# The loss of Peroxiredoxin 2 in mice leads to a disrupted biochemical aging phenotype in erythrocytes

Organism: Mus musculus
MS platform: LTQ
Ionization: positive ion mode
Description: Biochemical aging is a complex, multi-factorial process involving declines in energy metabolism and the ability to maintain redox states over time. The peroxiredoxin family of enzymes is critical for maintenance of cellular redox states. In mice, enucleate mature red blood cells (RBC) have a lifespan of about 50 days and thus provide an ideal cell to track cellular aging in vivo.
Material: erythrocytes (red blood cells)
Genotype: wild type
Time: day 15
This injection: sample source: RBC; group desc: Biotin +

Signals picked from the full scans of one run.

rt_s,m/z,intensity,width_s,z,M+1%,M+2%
287,648.9,1.4e5,2,-,-,-
287,549.5,1.4e5,2,-,-,-
287,542.3,1.4e5,2,-,-,-
287,543.2,1.1e5,2,-,-,-
287,171.1,9.1e4,3,-,-,-
287,664.7,4.5e5,2,1,37,-
287,557.7,2.5e5,2,-,-,-
287,556.9,2.1e5,2,-,-,-
287,657.7,1.8e5,3,-,-,-
287,661.3,1.4e5,2,1,49,-
287,158.2,8.4e4,2,-,-,-
287,827.4,8.3e4,2,1,77,-
288,673.5,4.1e5,2,1,47,-
288,565.1,2.8e5,2,1,47,-
288,564.3,2.8e5,2,-,-,-
288,666.6,1.8e5,2,-,-,-
288,675.3,1.6e5,2,1,40,-
288,681.9,1.5e5,3,-,-,-
288,837.3,1.4e5,2,1,69,-
288,682.4,4.5e5,2,-,-,-
288,691.1,4.3e5,2,-,-,-
288,683.3,3.2e5,2,-,-,-
288,571.6,2.8e5,2,-,-,-
288,572.4,2.4e5,3,-,-,-
288,678.7,1.7e5,1,1,38,-
288,848.3,1.6e5,2,-,-,-
288,687.7,1.5e5,2,1,41,-
288,244.2,1.5e5,2,-,-,-
288,573.3,1.5e5,2,-,-,-
288,859.4,1.5e5,2,1,69,-
288,677.4,9.3e4,2,-,-,-
288,850.3,8.2e4,2,-,-,-
288,272.1,7.9e4,2,-,-,-
288,578.3,7.5e4,3,-,-,-
288,671.7,7.4e4,2,-,-,-
288,680.9,7.4e4,2,-,-,-
288,700.0,4.8e5,2,1,60,-
288,587.1,3.4e5,2,1,44,15
288,586.3,3.2e5,2,-,-,-
288,692.0,3.1e5,2,1,64,-
288,579.8,3.1e5,2,-,-,-
288,578.9,2.8e5,2,-,-,-
288,696.3,1.6e5,2,1,54,-
288,256.0,1.4e5,3,1,19,-
288,576.4,1.3e5,2,1,52,-
288,689.6,9.5e4,2,-,-,-
288,686.1,7.7e4,2,-,-,-
289,616.2,2.6e6,2,1,36,9
289,593.7,4.9e5,2,1,58,-
289,708.7,3.5e5,2,-,-,-
289,717.5,3.3e5,2,-,-,-
289,709.8,2.8e5,2,1,58,-
289,614.2,2.1e5,2,-,-,-
289,705.3,1.8e5,2,-,-,-
289,882.4,1.3e5,2,1,39,-
289,870.7,9.7e4,2,1,71,-
289,872.7,8.4e4,2,1,24,-
289,695.0,8.3e4,1,-,-,-
289,583.6,8.2e4,2,-,-,-
289,608.4,6.1e5,2,1,60,-
289,601.0,3.9e5,2,-,-,-
289,727.2,3.0e5,1,1,74,-
289,718.5,2.9e5,2,1,44,29
289,735.0,2.6e5,2,1,64,-
289,602.9,1.7e5,2,-,-,-
289,598.0,1.5e5,3,1,48,-
289,714.1,1.4e5,2,-,-,-
289,590.8,1.2e5,2,-,-,-
289,892.4,1.1e5,2,1,70,-
289,448.0,1.0e5,2,1,35,23
289,596.9,1.0e5,2,-,-,-
289,698.5,1.0e5,2,-,-,-
289,707.2,9.2e4,2,-,-,-
289,731.6,9.1e4,2,-,-,-
289,712.6,9.0e4,2,-,-,-
290,744.0,4.1e5,2,-,-,-
290,726.3,3.7e5,2,-,-,-
290,737.1,2.3e5,2,-,-,-
290,605.5,1.5e5,2,-,-,-
290,620.1,1.3e5,1,-,-,-
290,903.5,1.3e5,2,-,-,-
290,724.8,1.2e5,2,-,-,-
290,722.7,1.1e5,2,-,-,-
290,721.4,9.9e4,1,-,-,-
290,741.1,7.6e4,2,-,-,-
290,623.8,4.4e5,3,1,50,-
290,622.9,4.4e5,2,-,-,-
290,630.3,3.5e5,2,-,-,-
290,631.1,3.4e5,2,1,61,22
290,752.8,3.0e5,2,-,-,-
290,761.5,2.9e5,2,1,76,-
290,745.9,1.6e5,2,1,29,-
290,627.6,1.6e5,2,1,44,-
290,740.4,1.5e5,2,-,-,-
290,749.4,1.5e5,2,-,-,-
290,925.3,9.8e4,2,1,86,-
290,620.7,9.6e4,2,-,-,-
290,733.5,9.3e4,2,-,-,-
290,742.6,9.1e4,2,-,-,-
290,627.0,9.0e4,3,-,-,-
290,612.2,7.5e4,2,-,-,-
290,947.4,7.5e4,2,-,-,-
290,637.7,5.4e5,2,1,28,-
290,753.5,2.9e5,3,-,-,-
290,639.3,2.7e5,2,1,31,-
290,770.4,2.6e5,2,1,58,-
290,646.7,1.9e5,2,-,-,-
290,763.5,1.8e5,2,-,-,-
290,634.9,1.8e5,2,-,-,-
290,555.4,1.0e5,2,-,-,-
290,636.3,8.9e4,2,-,-,-
290,757.9,8.8e4,2,-,-,-
290,228.2,8.0e4,2,-,-,-
290,626.2,7.5e4,4,-,-,-
290,635.6,7.5e4,2,-,-,-
291,659.6,3.7e5,1,-,-,-
291,652.4,3.1e5,2,-,-,-
291,653.1,2.6e5,3,1,43,-
291,779.1,2.3e5,2,-,-,-
291,788.0,2.1e5,2,1,63,-
291,646.1,2.1e5,4,-,-,-
291,568.8,2.0e5,2,-,-,-
291,661.8,1.4e5,2,-,-,-
291,772.2,1.3e5,2,-,-,-
291,561.9,1.3e5,2,-,-,-
291,556.2,8.2e4,2,-,-,-
291,642.8,7.8e4,2,-,-,-
291,640.9,7.6e4,2,-,-,-
291,667.0,2.9e5,2,1,39,-
291,675.1,2.7e5,2,1,49,-
291,674.3,2.4e5,2,-,-,-
291,580.6,2.4e5,2,1,58,-
291,574.3,2.0e5,2,-,-,-
291,660.3,1.9e5,3,-,-,-
291,682.5,1.8e5,2,-,-,-
291,575.1,1.8e5,1,-,-,-
291,562.3,1.6e5,3,1,39,-
291,796.7,1.4e5,2,-,-,-
291,797.6,1.2e5,2,1,79,-
291,671.5,1.1e5,2,1,32,-
292,681.6,2.5e5,1,-,-,-
292,593.2,2.4e5,2,1,34,24
292,586.8,2.4e5,2,-,-,-
292,696.3,2.2e5,1,-,-,-
292,689.0,2.0e5,2,-,-,-
292,587.5,1.5e5,2,-,-,-
292,832.0,1.4e5,2,-,-,-
292,805.6,1.4e5,3,1,80,-
292,814.3,1.3e5,2,-,-,-
292,683.0,1.3e5,3,-,-,-
292,824.0,1.2e5,2,-,-,-
292,823.1,1.0e5,2,-,-,-
292,693.5,1.0e5,2,-,-,-
292,686.2,9.2e4,2,1,31,29
292,664.6,7.6e4,2,-,-,-
292,703.8,1.9e5,2,1,56,-
292,290.3,1.8e5,2,1,20,-
292,606.6,1.6e5,3,1,43,-
292,605.9,1.5e5,2,-,-,-
292,613.3,1.4e5,3,-,-,-
292,711.0,1.0e5,2,-,-,-
292,711.9,1.0e5,2,1,38,-
292,618.9,1.0e5,2,-,-,-
292,618.3,8.3e4,2,-,-,-
292,690.7,7.9e4,2,-,-,-
292,712.7,7.8e4,2,-,-,-
292,698.2,7.5e4,1,1,30,-
292,612.0,1.0e5,2,-,-,-
293,625.3,7.7e4,2,-,-,-
293,186.2,4.2e5,2,1,17,-
294,418.2,9.8e4,2,-,-,-
294,404.0,1.2e5,2,-,-,-
295,225.2,1.5e5,2,1,24,20
295,218.1,8.1e4,3,-,-,-
296,288.3,4.8e5,2,1,23,-
296,344.3,1.8e5,2,1,27,-
296,304.3,7.8e4,2,-,-,-
296,542.2,8.1e4,2,1,55,24
297,377.2,9.8e4,2,1,30,21
298,347.0,1.8e5,2,1,38,13
298,346.1,1.1e5,2,-,-,-
301,411.7,7.6e4,3,-,-,-
302,102.2,3.2e5,153,-,-,-
302,248.1,2.3e5,2,1,23,17
302,231.2,9.7e4,2,-,-,-
302,332.3,9.5e4,2,-,-,-
302,253.2,8.5e4,2,-,-,-
302,292.1,4.0e5,2,1,21,-
302,297.2,1.9e5,2,1,22,-
302,316.3,1.7e5,2,1,31,-
302,185.1,7.9e4,16,-,-,-
303,372.3,8.6e4,2,-,-,-
304,232.0,3.7e5,2,1,14,-
304,263.9,2.3e5,2,1,15,-
304,300.2,2.1e5,1,1,33,-
304,269.2,2.0e5,2,-,-,-
304,215.1,1.3e5,2,-,-,-
305,302.3,4.6e5,1,1,16,-
305,237.2,7.5e4,2,-,-,-
305,234.1,1.2e5,3,-,-,-
